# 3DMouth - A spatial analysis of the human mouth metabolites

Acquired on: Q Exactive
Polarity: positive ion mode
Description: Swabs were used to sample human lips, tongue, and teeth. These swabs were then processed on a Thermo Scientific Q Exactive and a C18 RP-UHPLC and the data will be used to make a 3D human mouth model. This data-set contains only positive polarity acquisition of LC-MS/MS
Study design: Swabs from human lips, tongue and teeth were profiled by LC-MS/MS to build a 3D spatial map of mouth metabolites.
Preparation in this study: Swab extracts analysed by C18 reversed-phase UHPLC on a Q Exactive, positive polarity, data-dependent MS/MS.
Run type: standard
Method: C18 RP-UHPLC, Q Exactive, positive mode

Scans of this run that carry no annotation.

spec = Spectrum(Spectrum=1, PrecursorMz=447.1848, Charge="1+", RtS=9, peaks=[(83.0504, 75), (99.0455, 83), (101.0612, 58), (103.0400, 89), (111.0455, 254), (129.0557, 89), (155.0723, 999), (156.0754, 76), (169.0505, 75), (173.0808, 369), (215.0939, 104), (217.1097, 78), (388.8353, 58), (403.1670, 53)])

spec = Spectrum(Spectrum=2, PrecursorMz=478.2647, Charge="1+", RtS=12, peaks=[(111.0451, 49), (155.0702, 787), (156.0755, 104), (173.0815, 193), (217.1104, 157), (335.2412, 30), (389.1866, 141), (433.2066, 999), (434.2099, 244), (478.2646, 499)])

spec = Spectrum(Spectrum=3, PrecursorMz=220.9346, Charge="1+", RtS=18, peaks=[(90.9771, 999), (91.0555, 65), (119.0493, 225), (135.0440, 76), (163.0389, 190), (163.0754, 126), (178.1226, 211)])

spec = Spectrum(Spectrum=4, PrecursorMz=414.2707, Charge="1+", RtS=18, peaks=[(90.9771, 673), (158.9640, 474), (171.0070, 53), (189.0173, 50), (210.9801, 68), (226.9511, 468), (250.9563, 43), (252.9622, 50), (279.0839, 87), (300.8897, 159), (301.1461, 304), (302.1480, 76), (409.4488, 49), (414.2694, 999)])

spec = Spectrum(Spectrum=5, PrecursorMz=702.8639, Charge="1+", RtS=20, peaks=[(90.9771, 393), (158.9639, 501), (226.9512, 999), (227.9583, 45), (294.9438, 58), (362.9257, 220), (430.9209, 60)])

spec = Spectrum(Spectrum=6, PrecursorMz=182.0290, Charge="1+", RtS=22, peaks=[(90.9481, 39), (113.9639, 514), (116.9664, 151), (130.9819, 191), (131.9742, 291), (141.9585, 82), (144.9974, 153), (156.9974, 72), (158.0168, 37), (159.0130, 999), (159.9691, 126), (160.0135, 106), (161.0092, 50)])

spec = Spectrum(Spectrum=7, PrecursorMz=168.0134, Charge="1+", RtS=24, peaks=[(84.9602, 80), (116.9663, 166), (119.9524, 39), (130.9818, 583), (131.9835, 50), (144.0013, 36), (144.9974, 999), (145.9996, 95), (146.9935, 80), (163.9772, 39)])

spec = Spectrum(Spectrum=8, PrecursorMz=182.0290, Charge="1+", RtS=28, peaks=[(90.9481, 54), (113.9639, 668), (116.9664, 150), (130.9818, 208), (131.9741, 376), (141.9585, 108), (144.9973, 157), (156.9973, 79), (158.0168, 40), (159.0130, 999), (159.9690, 164), (160.0134, 110), (161.0094, 40), (176.9804, 31)])

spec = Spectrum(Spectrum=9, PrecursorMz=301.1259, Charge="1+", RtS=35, peaks=[(155.0720, 31), (186.0907, 28), (221.0618, 38), (251.8878, 25), (301.1255, 999)])

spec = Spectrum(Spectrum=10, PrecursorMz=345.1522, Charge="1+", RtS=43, peaks=[(111.0458, 21), (130.8511, 20), (155.0703, 119), (173.0823, 39), (309.8636, 17), (322.8688, 80), (345.1522, 999)])

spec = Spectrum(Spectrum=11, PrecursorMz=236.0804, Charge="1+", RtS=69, peaks=[(111.0456, 96), (155.0722, 519), (163.0275, 223), (169.9328, 180), (173.0809, 174), (183.9118, 210), (201.9227, 319), (203.9413, 240), (213.9223, 999), (214.0891, 108), (214.9253, 97), (219.9364, 109), (231.9366, 194), (236.0807, 474)])

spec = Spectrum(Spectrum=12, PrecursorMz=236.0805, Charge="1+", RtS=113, peaks=[(111.0443, 140), (155.0701, 589), (163.0276, 218), (169.9326, 161), (173.0809, 208), (183.9147, 176), (193.0995, 101), (201.9224, 241), (203.9388, 179), (213.9225, 999), (214.0855, 192), (219.9363, 104), (231.9332, 172), (236.0802, 608)])

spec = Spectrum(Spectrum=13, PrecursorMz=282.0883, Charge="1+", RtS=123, peaks=[(89.0602, 140), (92.0508, 98), (107.0717, 89), (108.0446, 288), (124.0870, 550), (125.0908, 182), (158.0091, 445), (159.0105, 109), (193.1002, 84), (205.0495, 97), (206.0428, 999), (207.0428, 233), (213.1160, 82), (219.0768, 200)])

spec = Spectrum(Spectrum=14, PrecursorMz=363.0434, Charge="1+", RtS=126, peaks=[(84.9611, 67), (149.0250, 87), (155.0716, 57), (180.0464, 62), (208.0423, 270), (226.0522, 60), (227.0583, 50), (335.0532, 123), (353.0584, 999), (354.0649, 119), (363.0423, 460)])

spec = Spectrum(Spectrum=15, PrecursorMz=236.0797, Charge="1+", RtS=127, peaks=[(111.0454, 120), (155.0722, 555), (163.0276, 243), (169.9349, 171), (173.0808, 148), (183.9147, 184), (193.1000, 130), (201.9227, 217), (203.9415, 162), (213.9225, 999), (214.0884, 95), (219.9363, 96), (231.9330, 155), (236.0802, 608)])

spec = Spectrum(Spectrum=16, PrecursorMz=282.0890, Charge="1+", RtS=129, peaks=[(89.0602, 231), (92.0509, 130), (108.0446, 226), (109.0492, 80), (124.0870, 555), (125.0907, 148), (158.0070, 461), (193.0994, 81), (204.0467, 82), (205.0490, 111), (206.0429, 999), (207.0427, 207), (219.0765, 286), (237.0903, 112)])

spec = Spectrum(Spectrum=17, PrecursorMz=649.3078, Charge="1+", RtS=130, peaks=[(107.8441, 55), (155.0721, 999), (173.0816, 80), (217.1105, 312), (242.9913, 49), (303.2164, 56), (309.3640, 55), (351.6717, 66), (359.2915, 64), (543.9757, 65)])

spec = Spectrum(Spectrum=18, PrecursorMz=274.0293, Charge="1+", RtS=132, peaks=[(92.0499, 324), (93.0542, 68), (108.0447, 862), (109.0479, 220), (110.0615, 110), (156.0112, 999), (157.0150, 331), (158.0090, 992), (159.0125, 219), (274.0291, 100)])

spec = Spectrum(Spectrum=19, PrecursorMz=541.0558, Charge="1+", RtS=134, peaks=[(92.0509, 81), (108.0458, 188), (156.0112, 999), (157.0160, 31), (271.0314, 602), (272.0390, 66)])

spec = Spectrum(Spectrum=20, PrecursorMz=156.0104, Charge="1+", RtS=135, peaks=[(78.9977, 50), (90.9481, 71), (92.0500, 168), (97.0079, 355), (106.9922, 320), (108.0447, 290), (110.0604, 113), (113.9638, 199), (125.0026, 999), (126.9570, 109), (131.9743, 115), (133.9502, 84), (144.9678, 119), (151.9627, 56)])

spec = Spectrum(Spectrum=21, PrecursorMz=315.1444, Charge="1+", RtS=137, peaks=[(97.0771, 69), (103.0763, 67), (108.0457, 62), (122.0599, 446), (123.0925, 55), (129.9835, 47), (139.0864, 999), (140.0915, 91), (149.0614, 230), (156.0114, 694), (163.1431, 41), (165.0680, 89), (271.0312, 370), (315.1491, 226)])

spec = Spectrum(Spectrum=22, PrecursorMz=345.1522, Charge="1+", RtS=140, peaks=[(113.1505, 15), (123.0932, 324), (124.0961, 24), (151.0866, 113), (155.0722, 89), (173.0823, 37), (250.9416, 18), (299.1514, 54), (322.8699, 23), (345.1517, 999)])

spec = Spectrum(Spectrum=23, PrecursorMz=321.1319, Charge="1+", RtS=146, peaks=[(111.0443, 54), (129.0562, 24), (145.0746, 13), (155.0723, 131), (173.0808, 163), (199.0478, 48), (199.0993, 31), (217.1067, 314), (321.1317, 999)])

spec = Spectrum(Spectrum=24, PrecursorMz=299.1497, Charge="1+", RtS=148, peaks=[(106.0655, 82), (108.0685, 53), (116.0290, 61), (120.0446, 50), (123.0917, 999), (124.0770, 37), (124.0953, 90), (136.0393, 71), (148.0523, 66), (149.0709, 48), (151.0864, 380), (152.0918, 39), (184.0061, 259), (299.1541, 52)])

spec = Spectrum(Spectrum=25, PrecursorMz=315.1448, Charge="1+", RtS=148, peaks=[(97.0773, 113), (122.0613, 84), (139.0864, 999), (140.0916, 86), (149.0614, 102), (151.0880, 30), (165.0657, 216), (315.1443, 433)])

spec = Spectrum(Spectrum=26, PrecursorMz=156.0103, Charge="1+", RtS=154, peaks=[(78.9975, 73), (90.9483, 92), (92.0499, 148), (97.0079, 358), (106.9922, 386), (108.0446, 256), (110.0602, 86), (113.9638, 251), (125.0026, 999), (126.9555, 143), (131.9741, 173), (133.9498, 62), (144.9659, 128), (151.9604, 71)])

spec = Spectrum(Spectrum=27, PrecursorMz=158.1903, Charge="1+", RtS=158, peaks=[(88.9688, 115), (90.9481, 185), (97.0079, 280), (106.9922, 253), (107.9507, 103), (113.9638, 135), (125.0026, 699), (125.9610, 204), (128.9507, 685), (131.9742, 88), (135.9453, 350), (146.9612, 582), (153.9557, 326), (158.1902, 999)])

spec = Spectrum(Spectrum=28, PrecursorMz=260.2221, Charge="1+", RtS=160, peaks=[(83.0505, 115), (99.0808, 198), (111.0443, 165), (114.0916, 166), (116.1451, 74), (127.0769, 89), (128.1442, 42), (129.0548, 100), (149.0236, 117), (155.0701, 919), (156.0756, 88), (173.0809, 248), (214.2162, 92), (260.2217, 999)])

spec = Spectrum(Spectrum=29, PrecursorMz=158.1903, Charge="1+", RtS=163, peaks=[(88.9689, 68), (90.9481, 115), (97.0079, 179), (106.9922, 149), (107.9506, 65), (113.9638, 78), (125.0025, 415), (125.9610, 124), (128.9507, 393), (131.9742, 53), (135.9452, 203), (146.9612, 335), (153.9557, 186), (158.1902, 999)])

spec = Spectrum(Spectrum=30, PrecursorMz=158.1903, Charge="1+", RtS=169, peaks=[(88.9689, 76), (90.9481, 98), (97.0079, 178), (106.9922, 166), (107.9507, 76), (113.9638, 67), (125.0026, 437), (125.9610, 114), (128.9507, 380), (131.9742, 46), (135.9453, 202), (146.9612, 331), (153.9557, 183), (158.1902, 999)])

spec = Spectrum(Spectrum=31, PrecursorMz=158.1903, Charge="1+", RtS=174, peaks=[(88.9689, 110), (90.9481, 182), (97.0080, 298), (106.9922, 251), (107.9507, 104), (113.9638, 125), (125.0026, 741), (125.9610, 203), (128.9508, 649), (131.9741, 79), (135.9453, 358), (146.9612, 572), (153.9558, 282), (158.1902, 999)])

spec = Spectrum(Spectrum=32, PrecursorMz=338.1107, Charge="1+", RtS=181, peaks=[(87.0452, 58), (199.0506, 296), (217.1090, 81), (304.9497, 52), (338.1102, 999)])

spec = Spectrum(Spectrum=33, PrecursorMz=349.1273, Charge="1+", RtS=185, peaks=[(90.9779, 25), (111.0452, 19), (114.0916, 105), (155.0601, 15), (155.0723, 61), (173.0687, 171), (173.0804, 36), (199.0496, 35), (217.1098, 34), (246.8231, 19), (261.1359, 18), (349.1265, 999)])

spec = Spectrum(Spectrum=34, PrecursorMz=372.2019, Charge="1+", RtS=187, peaks=[(106.0664, 47), (123.0933, 39), (124.0775, 43), (140.0698, 66), (151.0865, 999), (152.0902, 115), (327.1444, 176), (328.1535, 40)])

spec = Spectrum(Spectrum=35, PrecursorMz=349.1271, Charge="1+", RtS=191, peaks=[(90.9777, 7), (114.0931, 8), (155.0721, 9), (173.0684, 159), (174.0721, 18), (199.0506, 17), (349.1267, 999)])

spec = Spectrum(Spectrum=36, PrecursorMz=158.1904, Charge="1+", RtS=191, peaks=[(88.9689, 93), (90.9481, 123), (97.0080, 242), (106.9922, 228), (107.9507, 93), (113.9639, 94), (114.0915, 79), (125.0026, 615), (125.9611, 150), (128.9508, 520), (135.9453, 260), (146.9612, 455), (153.9558, 266), (158.1902, 999)])

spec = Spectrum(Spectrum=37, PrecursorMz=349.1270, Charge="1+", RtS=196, peaks=[(85.9013, 10), (90.9777, 21), (111.0453, 25), (114.0927, 66), (155.0715, 20), (173.0708, 149), (277.9194, 14), (349.1265, 999)])

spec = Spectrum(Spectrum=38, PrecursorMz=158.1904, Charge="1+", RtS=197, peaks=[(88.9689, 100), (90.9481, 172), (97.0079, 296), (106.9922, 227), (107.9507, 107), (113.9639, 96), (114.0916, 93), (125.0026, 637), (125.9610, 169), (128.9507, 570), (135.9452, 299), (146.9612, 481), (153.9557, 272), (158.1902, 999)])

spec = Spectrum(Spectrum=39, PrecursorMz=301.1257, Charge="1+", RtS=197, peaks=[(84.9610, 19), (87.0447, 18), (184.9566, 16), (194.9436, 64), (212.9534, 50), (301.1254, 999)])

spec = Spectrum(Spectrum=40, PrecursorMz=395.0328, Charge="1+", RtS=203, peaks=[(349.0298, 40), (352.0220, 70), (367.0377, 464), (368.0492, 68), (370.0244, 148), (385.0024, 62), (385.0484, 999), (386.0512, 205), (387.0511, 30)])

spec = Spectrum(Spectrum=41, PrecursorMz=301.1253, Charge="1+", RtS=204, peaks=[(127.0767, 20), (138.0559, 32), (155.0719, 39), (194.9435, 103), (212.9534, 35), (301.1253, 999)])

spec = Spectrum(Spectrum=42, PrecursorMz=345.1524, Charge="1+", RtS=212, peaks=[(123.0924, 24), (146.0749, 14), (151.0883, 22), (155.0717, 58), (173.0818, 32), (217.1113, 18), (232.9302, 28), (250.9395, 24), (316.0830, 103), (317.0897, 69), (339.0296, 15), (345.1518, 999)])

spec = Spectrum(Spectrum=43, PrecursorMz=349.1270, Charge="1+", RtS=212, peaks=[(90.9780, 158), (114.0926, 92), (155.0717, 63), (171.1825, 28), (173.0706, 96), (173.0832, 45), (217.1082, 31), (349.1266, 999)])

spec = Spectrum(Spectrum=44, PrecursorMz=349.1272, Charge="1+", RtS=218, peaks=[(82.9886, 29), (90.9779, 164), (111.0454, 51), (114.0928, 58), (129.0553, 37), (148.0000, 37), (155.0723, 169), (173.0694, 69), (173.0827, 48), (217.1091, 56), (303.8027, 33), (349.1266, 999)])

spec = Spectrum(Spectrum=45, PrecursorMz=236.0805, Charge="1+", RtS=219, peaks=[(111.0457, 214), (155.0702, 931), (163.0276, 459), (169.9348, 150), (173.0809, 351), (179.1094, 194), (183.9148, 211), (193.1000, 212), (203.9413, 184), (213.9228, 658), (214.0855, 306), (217.1097, 210), (231.9362, 149), (236.0803, 999)])

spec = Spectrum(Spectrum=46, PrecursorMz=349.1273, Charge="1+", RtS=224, peaks=[(90.9779, 69), (111.0454, 52), (114.0930, 212), (155.0719, 69), (173.0707, 191), (173.0835, 43), (210.8120, 33), (217.1093, 81), (349.1266, 999)])

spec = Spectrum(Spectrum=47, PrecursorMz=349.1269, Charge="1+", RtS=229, peaks=[(80.8785, 32), (90.9780, 218), (111.0454, 67), (114.0930, 170), (155.0722, 183), (160.0798, 38), (162.2117, 39), (165.8042, 33), (173.0701, 122), (173.0832, 51), (217.1083, 100), (264.9277, 41), (349.1268, 999)])

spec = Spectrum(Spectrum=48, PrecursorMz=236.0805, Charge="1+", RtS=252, peaks=[(101.0606, 108), (111.0443, 263), (129.0560, 175), (155.0700, 957), (163.0277, 363), (169.9341, 139), (173.0806, 304), (193.0998, 194), (201.9236, 111), (203.9394, 99), (213.9256, 631), (214.0851, 293), (217.1102, 241), (236.0803, 999)])

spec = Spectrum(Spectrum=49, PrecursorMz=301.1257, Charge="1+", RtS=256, peaks=[(84.9608, 16), (98.1282, 15), (100.0399, 11), (149.0725, 12), (186.2248, 18), (236.0803, 15), (287.6998, 16), (301.1252, 999)])

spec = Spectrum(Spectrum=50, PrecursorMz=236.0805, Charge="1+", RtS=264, peaks=[(111.0455, 214), (129.0559, 81), (155.0723, 944), (156.0755, 157), (163.0278, 415), (173.0832, 326), (183.9140, 144), (193.1001, 240), (201.9259, 192), (203.9407, 81), (213.9228, 702), (214.0854, 317), (217.1100, 192), (236.0804, 999)])

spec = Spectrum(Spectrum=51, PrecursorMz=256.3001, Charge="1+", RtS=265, peaks=[(84.9611, 85), (95.0869, 22), (140.0681, 746), (144.1747, 155), (158.9296, 24), (176.9387, 112), (194.9503, 48), (204.9357, 65), (212.2400, 57), (222.9452, 49), (232.9276, 178), (234.9558, 27), (250.9386, 155), (256.2994, 999)])

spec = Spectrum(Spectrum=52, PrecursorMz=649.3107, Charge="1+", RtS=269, peaks=[(111.0448, 89), (116.9519, 52), (132.0726, 56), (155.0722, 999), (173.0826, 279), (217.1102, 364), (298.8167, 58), (373.0347, 66), (539.0414, 76), (605.2886, 91), (649.3173, 256)])

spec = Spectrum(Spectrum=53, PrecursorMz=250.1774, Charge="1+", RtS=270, peaks=[(84.9608, 25), (104.1083, 47), (107.8591, 21), (121.0772, 36), (149.0729, 36), (163.1244, 43), (173.0827, 122), (175.0507, 195), (189.1041, 35), (193.0607, 301), (194.0655, 26), (207.1145, 38), (217.1087, 53), (250.1773, 999)])

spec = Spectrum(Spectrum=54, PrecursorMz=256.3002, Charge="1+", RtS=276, peaks=[(84.9602, 68), (102.9713, 18), (140.0681, 464), (141.0724, 14), (144.1765, 129), (158.9297, 40), (176.9385, 63), (194.9513, 16), (204.9337, 59), (232.9277, 89), (250.9390, 122), (256.2995, 999)])

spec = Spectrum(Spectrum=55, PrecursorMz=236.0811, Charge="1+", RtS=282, peaks=[(101.0609, 85), (111.0455, 245), (155.0702, 999), (156.0747, 105), (163.0276, 345), (173.0806, 358), (181.0644, 158), (183.9140, 129), (193.0975, 293), (201.9252, 131), (213.9225, 612), (214.0888, 301), (231.9373, 153), (236.0803, 841)])

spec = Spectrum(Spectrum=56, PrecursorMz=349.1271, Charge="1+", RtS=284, peaks=[(90.9686, 31), (90.9772, 232), (111.0449, 39), (114.0929, 148), (155.0712, 114), (173.0700, 100), (173.0831, 71), (195.1851, 33), (217.1088, 87), (218.0359, 31), (221.2056, 33), (349.1269, 999)])

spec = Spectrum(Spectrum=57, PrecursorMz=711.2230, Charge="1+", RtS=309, peaks=[(316.0851, 197), (317.0883, 35), (328.0851, 38), (334.0955, 97), (346.0954, 30), (370.0591, 78), (388.0694, 48), (398.0905, 999), (399.0939, 230), (416.1009, 483), (417.1043, 113), (711.2224, 31)])

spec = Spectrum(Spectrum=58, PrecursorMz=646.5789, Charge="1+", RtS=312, peaks=[(128.1190, 37), (141.1216, 39), (333.1190, 147), (334.1064, 360), (335.1143, 34), (336.1198, 999), (337.1296, 152), (338.9896, 40), (342.1222, 138), (611.7137, 40)])

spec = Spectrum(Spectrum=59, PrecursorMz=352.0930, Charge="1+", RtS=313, peaks=[(111.0450, 71), (146.9981, 88), (155.0720, 83), (173.0826, 74), (268.0964, 386), (286.1118, 99), (311.0847, 74), (314.0912, 213), (316.0911, 232), (319.1020, 251), (328.1017, 386), (333.1117, 999), (334.1064, 225), (342.1166, 948)])

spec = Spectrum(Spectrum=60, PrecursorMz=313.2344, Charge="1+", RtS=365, peaks=[(88.1134, 13), (89.0609, 14), (103.0756, 28), (133.0876, 13), (139.0866, 27), (200.2368, 52), (201.2433, 13), (268.0692, 14), (268.0963, 289), (268.2993, 46), (269.0997, 39), (286.1068, 206), (287.1097, 25), (313.2343, 999)])

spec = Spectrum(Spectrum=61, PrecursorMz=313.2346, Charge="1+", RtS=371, peaks=[(84.9609, 27), (89.0610, 38), (103.0756, 52), (139.0864, 61), (149.0614, 39), (200.2397, 22), (268.0692, 28), (268.0963, 534), (268.2993, 85), (269.1004, 73), (286.1068, 376), (287.1105, 66), (297.1956, 36), (313.2345, 999)])

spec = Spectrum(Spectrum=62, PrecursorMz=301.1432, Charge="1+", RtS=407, peaks=[(81.0708, 606), (83.0867, 995), (95.0864, 927), (97.1022, 556), (120.1294, 565), (135.1173, 606), (155.0716, 871), (170.9599, 545), (253.0791, 887), (256.2333, 544), (271.0898, 999), (283.1175, 650), (283.2094, 619), (297.0685, 981)])

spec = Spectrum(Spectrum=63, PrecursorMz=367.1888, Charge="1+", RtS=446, peaks=[(116.9721, 520), (116.9845, 260), (131.0000, 279), (158.9949, 322), (173.0106, 695), (174.9902, 853), (176.9878, 255), (177.0078, 508), (189.0055, 843), (303.1464, 997), (305.1473, 358), (321.1565, 999), (323.1520, 325), (339.1673, 481)])

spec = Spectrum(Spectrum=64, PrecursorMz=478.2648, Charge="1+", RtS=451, peaks=[(91.0584, 59), (111.0454, 97), (155.0723, 887), (156.0752, 56), (173.0832, 220), (200.2386, 55), (217.1079, 133), (223.0636, 335), (225.0445, 133), (299.0610, 380), (389.1884, 185), (411.1700, 60), (433.2070, 999), (478.2682, 85)])

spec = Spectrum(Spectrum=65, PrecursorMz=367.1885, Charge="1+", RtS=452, peaks=[(116.9721, 437), (116.9846, 218), (131.0001, 235), (158.9948, 293), (173.0107, 537), (174.9902, 744), (177.0079, 441), (189.0055, 771), (191.0039, 220), (303.1465, 786), (305.1414, 279), (321.1566, 999), (323.1521, 296), (339.1674, 473)])

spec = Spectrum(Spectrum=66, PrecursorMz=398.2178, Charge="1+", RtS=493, peaks=[(118.9676, 423), (160.9903, 314), (175.0059, 607), (176.9878, 733), (179.0035, 459), (191.0011, 999), (193.0012, 296), (333.1728, 788), (334.1752, 446), (335.1777, 392), (351.1835, 838), (352.1866, 424), (353.1886, 289), (369.1948, 322)])

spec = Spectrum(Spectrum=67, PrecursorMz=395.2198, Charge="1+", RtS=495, peaks=[(116.9734, 307), (158.9950, 272), (173.0106, 544), (174.9902, 728), (177.0079, 400), (189.0055, 781), (203.0210, 271), (313.1667, 246), (331.1773, 999), (332.1805, 240), (333.1727, 265), (349.1880, 770), (351.1837, 247), (367.1987, 281)])

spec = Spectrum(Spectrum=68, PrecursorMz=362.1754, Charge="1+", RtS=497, peaks=[(89.0605, 49), (95.0871, 34), (149.0244, 62), (200.2399, 40), (339.1250, 62), (339.1616, 999), (340.1633, 324), (341.1685, 32)])

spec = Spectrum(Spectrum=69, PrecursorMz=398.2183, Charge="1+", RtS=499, peaks=[(118.9676, 469), (160.9906, 343), (175.0085, 675), (176.9877, 823), (178.9853, 324), (179.0034, 559), (191.0012, 999), (205.0201, 327), (333.1724, 786), (334.1762, 420), (335.1714, 422), (351.1839, 955), (352.1856, 507), (369.1954, 420)])

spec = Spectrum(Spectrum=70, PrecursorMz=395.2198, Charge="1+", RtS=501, peaks=[(116.9721, 387), (145.0156, 261), (158.9950, 289), (173.0106, 553), (174.9902, 737), (177.0079, 450), (189.0056, 829), (313.1669, 290), (331.1773, 999), (332.1801, 261), (333.1729, 288), (349.1880, 882), (351.1834, 281), (367.1985, 352)])

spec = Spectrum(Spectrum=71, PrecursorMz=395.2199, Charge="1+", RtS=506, peaks=[(116.9721, 431), (116.9847, 239), (131.0017, 249), (158.9948, 268), (173.0106, 578), (174.9901, 801), (177.0055, 431), (189.0056, 798), (203.0211, 334), (331.1773, 999), (332.1808, 259), (333.1729, 262), (349.1880, 873), (367.1990, 321)])

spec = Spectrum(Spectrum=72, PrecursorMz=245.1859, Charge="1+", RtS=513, peaks=[(114.0915, 999), (115.0948, 61), (118.9687, 40), (124.0870, 757), (128.1436, 65), (148.0884, 35), (155.0703, 56), (158.1174, 219), (198.2215, 318), (199.2277, 121), (230.8900, 53), (235.8958, 68), (240.8780, 48), (245.1858, 593)])

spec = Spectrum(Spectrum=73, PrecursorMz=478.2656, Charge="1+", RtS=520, peaks=[(98.9845, 999), (111.0454, 70), (129.0560, 51), (155.0703, 648), (173.0826, 183), (196.8043, 52), (200.2387, 139), (217.1098, 224), (233.0726, 48), (339.9243, 47), (389.1859, 100), (433.2077, 679), (433.3367, 69), (478.2665, 98)])

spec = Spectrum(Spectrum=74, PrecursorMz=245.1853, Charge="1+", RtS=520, peaks=[(114.0915, 999), (115.0949, 63), (117.9613, 37), (118.9675, 58), (124.0870, 872), (128.1435, 59), (155.0721, 43), (158.1174, 231), (198.2214, 339), (199.2247, 130), (230.8938, 59), (235.8997, 104), (240.8747, 59), (245.1858, 621)])

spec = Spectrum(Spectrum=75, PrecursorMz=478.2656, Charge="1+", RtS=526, peaks=[(90.9659, 38), (98.9846, 999), (100.0903, 35), (155.0702, 586), (173.0828, 96), (200.2395, 90), (217.1098, 56), (242.2872, 53), (283.2681, 42), (389.1859, 64), (433.2063, 439), (433.3352, 49), (434.2189, 73), (478.2697, 116)])

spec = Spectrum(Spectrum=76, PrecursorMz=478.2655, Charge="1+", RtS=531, peaks=[(90.9781, 69), (98.9845, 999), (111.0457, 66), (155.0703, 518), (156.0752, 43), (173.0826, 137), (200.2398, 140), (217.1088, 43), (351.8709, 38), (389.1839, 70), (411.1700, 43), (420.9186, 44), (433.2071, 423), (434.2132, 68)])

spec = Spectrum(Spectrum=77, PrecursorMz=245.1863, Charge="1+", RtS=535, peaks=[(83.0860, 41), (114.0915, 935), (115.0948, 52), (117.9599, 38), (118.9676, 47), (124.0870, 999), (128.1433, 64), (158.1175, 206), (198.2215, 455), (199.2249, 140), (230.8890, 43), (235.8951, 101), (240.8740, 49), (245.1858, 618)])

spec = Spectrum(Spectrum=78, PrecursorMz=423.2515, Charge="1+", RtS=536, peaks=[(116.9734, 357), (145.0156, 250), (158.9949, 299), (173.0106, 558), (174.9901, 819), (177.0081, 542), (187.0290, 256), (189.0055, 992), (203.0210, 372), (341.1984, 312), (359.2089, 999), (360.2123, 272), (361.2043, 295), (377.2193, 673)])

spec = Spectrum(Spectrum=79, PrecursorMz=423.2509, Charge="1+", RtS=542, peaks=[(116.9721, 342), (158.9950, 306), (173.0107, 577), (174.9902, 757), (177.0080, 525), (187.0288, 274), (189.0056, 985), (191.0036, 267), (203.0209, 346), (341.1978, 287), (359.2086, 999), (360.2119, 252), (361.2050, 297), (377.2193, 720)])

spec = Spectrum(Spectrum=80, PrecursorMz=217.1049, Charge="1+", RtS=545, peaks=[(83.0497, 153), (89.0601, 89), (101.0602, 116), (111.0443, 503), (126.1277, 143), (129.0547, 229), (134.0712, 108), (136.0885, 93), (149.0821, 90), (155.0701, 999), (172.1331, 320), (173.0807, 789), (175.0976, 180), (176.0953, 133)])

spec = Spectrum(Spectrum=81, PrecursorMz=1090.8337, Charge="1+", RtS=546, peaks=[(81.0705, 154), (83.0869, 67), (89.0610, 46), (93.0712, 48), (95.0860, 145), (97.1026, 37), (103.0757, 200), (107.0870, 36), (109.1014, 65), (147.1036, 41), (307.2628, 504), (308.2661, 106), (309.2784, 999), (310.2813, 192)])

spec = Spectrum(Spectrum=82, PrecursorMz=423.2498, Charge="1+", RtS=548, peaks=[(89.0601, 250), (116.9723, 240), (158.9972, 233), (173.0107, 431), (174.9902, 536), (177.0056, 393), (189.0056, 770), (203.0210, 236), (341.1982, 274), (359.2085, 999), (360.2115, 246), (361.2049, 321), (377.2194, 681), (395.2297, 267)])

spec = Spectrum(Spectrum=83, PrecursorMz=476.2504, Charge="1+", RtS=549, peaks=[(87.0929, 47), (90.9780, 139), (111.0452, 101), (155.0701, 733), (173.0831, 145), (200.2371, 999), (201.2438, 194), (217.1069, 168), (389.1883, 107), (431.3570, 35), (433.2061, 512), (434.2153, 89)])

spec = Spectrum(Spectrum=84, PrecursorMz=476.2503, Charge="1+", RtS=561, peaks=[(90.9780, 36), (98.9846, 199), (111.0447, 61), (130.1595, 39), (155.0701, 538), (173.0829, 112), (200.2372, 999), (201.2406, 200), (217.1097, 120), (389.1877, 94), (433.2062, 542), (434.2178, 117)])

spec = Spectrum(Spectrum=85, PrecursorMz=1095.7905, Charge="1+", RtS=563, peaks=[(89.0601, 138), (95.0170, 77), (103.0757, 999), (133.0875, 97), (147.0485, 44), (147.1013, 206), (269.2205, 46), (269.2471, 888), (281.2519, 76), (297.2830, 82), (309.2453, 46), (309.2783, 655), (310.2846, 59), (1095.7866, 804)])

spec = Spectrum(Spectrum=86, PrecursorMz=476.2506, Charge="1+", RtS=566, peaks=[(87.0929, 31), (98.9855, 38), (111.0445, 140), (130.1602, 38), (155.0702, 550), (156.0747, 35), (173.0834, 117), (200.2371, 999), (201.2435, 238), (217.1069, 132), (389.1831, 66), (433.2065, 506), (434.2100, 134)])

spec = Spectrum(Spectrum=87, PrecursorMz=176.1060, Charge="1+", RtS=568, peaks=[(82.0531, 380), (93.0452, 125), (94.0530, 188), (95.0608, 322), (110.0715, 106), (122.0713, 110), (134.0712, 627), (135.0666, 187), (135.0789, 999), (136.0741, 124), (136.0863, 231), (137.0820, 114), (161.0820, 105), (176.1057, 639)])

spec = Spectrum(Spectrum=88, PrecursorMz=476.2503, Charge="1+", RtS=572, peaks=[(85.0771, 33), (111.0455, 69), (130.1602, 38), (155.0702, 513), (173.0809, 119), (200.2371, 999), (201.2406, 270), (217.1073, 122), (389.1883, 66), (433.2061, 448), (434.2125, 112)])

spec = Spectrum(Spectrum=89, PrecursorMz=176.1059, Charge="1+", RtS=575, peaks=[(82.0531, 364), (93.0452, 103), (94.0530, 171), (95.0608, 271), (108.0685, 110), (120.0558, 81), (134.0713, 552), (135.0669, 136), (135.0791, 999), (136.0742, 82), (136.0863, 161), (137.0822, 78), (161.0819, 107), (176.1058, 622)])

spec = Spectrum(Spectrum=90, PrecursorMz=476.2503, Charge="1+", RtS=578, peaks=[(85.0770, 34), (98.9856, 97), (111.0454, 69), (155.0701, 557), (173.0831, 188), (200.2371, 999), (201.2435, 245), (217.1106, 108), (389.1827, 61), (433.2063, 365), (434.2188, 93)])

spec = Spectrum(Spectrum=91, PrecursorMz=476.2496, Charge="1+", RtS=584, peaks=[(85.0770, 30), (98.9845, 420), (111.0452, 37), (155.0700, 531), (156.0752, 31), (173.0807, 128), (200.2370, 999), (201.2435, 295), (217.1104, 103), (389.1866, 71), (433.2065, 408), (434.2179, 102)])
